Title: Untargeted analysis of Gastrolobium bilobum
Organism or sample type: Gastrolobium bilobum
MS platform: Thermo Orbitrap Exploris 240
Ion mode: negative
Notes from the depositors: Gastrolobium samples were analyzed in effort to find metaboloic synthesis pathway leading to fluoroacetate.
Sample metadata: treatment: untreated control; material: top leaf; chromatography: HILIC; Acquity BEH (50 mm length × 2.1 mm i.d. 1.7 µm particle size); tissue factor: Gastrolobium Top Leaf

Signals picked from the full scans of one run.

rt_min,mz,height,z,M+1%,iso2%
0.29,197.8898,2.1e5,-,-,-
0.29,576.3025,1.5e5,1,32,-
0.29,169.9287,1.3e5,-,-,-
0.29,145.9498,1.0e5,-,-,-
0.29,346.0172,7.2e4,-,-,-
0.29,170.8709,7.1e4,-,-,-
0.29,256.9707,7.0e4,-,-,-
0.29,166.0622,6.3e4,-,-,-
0.29,204.0028,6.2e4,-,-,-
0.29,158.8468,5.3e4,-,-,-
0.29,146.0346,5.2e4,-,-,-
0.29,175.9812,9.4e4,-,-,-
0.29,275.9061,8.5e4,-,-,-
0.29,169.0142,7.6e4,-,-,-
0.30,199.8868,7.4e4,-,-,-
0.30,329.1240,6.6e4,-,-,-
0.30,183.0371,6.6e4,-,-,-
0.30,495.1253,6.1e4,-,-,-
0.30,280.0311,2.2e5,-,-,-
0.30,199.8050,6.7e4,-,-,-
0.30,331.0283,6.5e4,-,-,-
0.30,255.8222,1.8e5,-,-,-
0.30,257.8192,1.7e5,-,-,-
0.30,71.0139,1.6e5,-,-,-
0.30,180.8997,1.3e5,-,-,-
0.30,237.0768,7.0e4,-,-,-
0.30,199.9813,1.5e5,-,-,-
0.30,213.8797,9.9e4,-,-,-
0.30,259.8162,6.3e4,-,-,-
0.31,253.0121,5.3e4,-,-,-
0.31,394.0562,2.8e5,-,-,-
0.31,197.9632,1.8e5,-,-,-
0.31,161.9137,5.6e4,-,-,-
0.31,445.0536,7.1e4,-,-,-
0.31,367.0370,5.7e4,-,-,-
0.31,335.8910,5.3e4,-,-,-
0.31,338.0731,1.2e5,-,-,-
0.31,171.9469,7.0e4,-,-,-
0.32,91.0069,6.9e5,-,-,-
0.32,134.8947,1.2e5,-,-,-
0.32,299.9192,1.0e5,-,-,-
0.32,101.9414,5.4e4,-,-,-
0.32,184.0615,1.7e5,-,-,-
0.32,145.9236,1.8e5,1,17,-
0.32,287.0228,7.3e4,-,-,-
0.32,99.9258,7.1e4,-,-,-
0.32,336.9991,5.5e4,-,-,-
0.32,173.9262,3.7e5,-,-,-
0.32,287.0383,1.7e5,-,-,-
0.32,207.0510,1.5e5,-,-,-
0.32,142.9290,8.6e4,-,-,-
0.32,98.9392,6.7e4,-,-,-
0.33,390.8704,5.8e4,-,-,-
0.33,118.9242,5.8e4,-,-,-
0.33,236.9529,5.6e4,-,-,-
0.33,187.9418,6.3e5,-,-,-
0.33,236.0412,3.8e5,1,8,-
0.33,209.0222,3.2e5,1,18,30
0.33,305.0491,1.4e5,-,-,-
0.33,350.0518,1.2e5,-,-,-
0.33,373.0329,1.1e5,-,-,-
0.33,435.0018,8.7e4,-,-,-
0.33,201.0769,7.3e4,-,-,-
0.33,249.9422,6.3e4,-,-,-
0.33,237.0616,3.5e5,1,9,-
0.33,227.0328,3.4e5,1,9,32
0.33,254.0518,3.0e5,-,-,-
0.33,357.0593,2.8e5,1,17,-
0.33,129.9363,1.7e5,-,-,-
0.33,68.9957,1.7e5,-,-,-
0.33,388.9969,1.4e5,-,-,-
0.33,208.9858,1.4e5,-,-,-
0.33,194.9058,1.3e5,-,-,-
0.33,191.0561,9.6e4,-,-,-
0.33,115.9207,8.2e4,-,-,-
0.33,293.1762,6.6e4,-,-,-
0.33,407.0077,5.4e4,-,-,-
0.33,325.0485,5.8e5,1,20,37
0.33,229.9372,3.5e5,-,-,-
0.33,325.1843,1.9e5,1,19,-
0.33,188.9418,6.8e4,-,-,-
0.33,210.9830,6.1e4,-,-,-
0.33,189.0769,5.2e4,-,-,-
0.34,232.9313,6.7e5,1,20,-
0.34,311.1687,1.9e5,1,17,-
0.34,299.0901,1.6e5,-,-,-
0.34,273.8913,9.2e4,-,-,-
0.34,579.1505,7.4e4,-,-,-
0.34,199.9780,6.3e4,-,-,-
0.34,339.2001,5.4e4,-,-,-
0.34,185.0819,5.2e4,-,-,-
0.34,326.1094,4.4e5,1,14,-
0.34,117.0557,2.1e5,-,-,-
0.34,233.9296,1.8e5,-,-,-
0.34,181.0143,8.3e4,-,-,-
0.34,309.1192,3.2e5,1,14,-
0.34,247.0071,6.4e4,-,-,-
0.34,403.0647,2.3e5,1,24,-
0.34,137.0356,7.9e4,-,-,-
0.34,333.0828,6.8e4,-,-,-
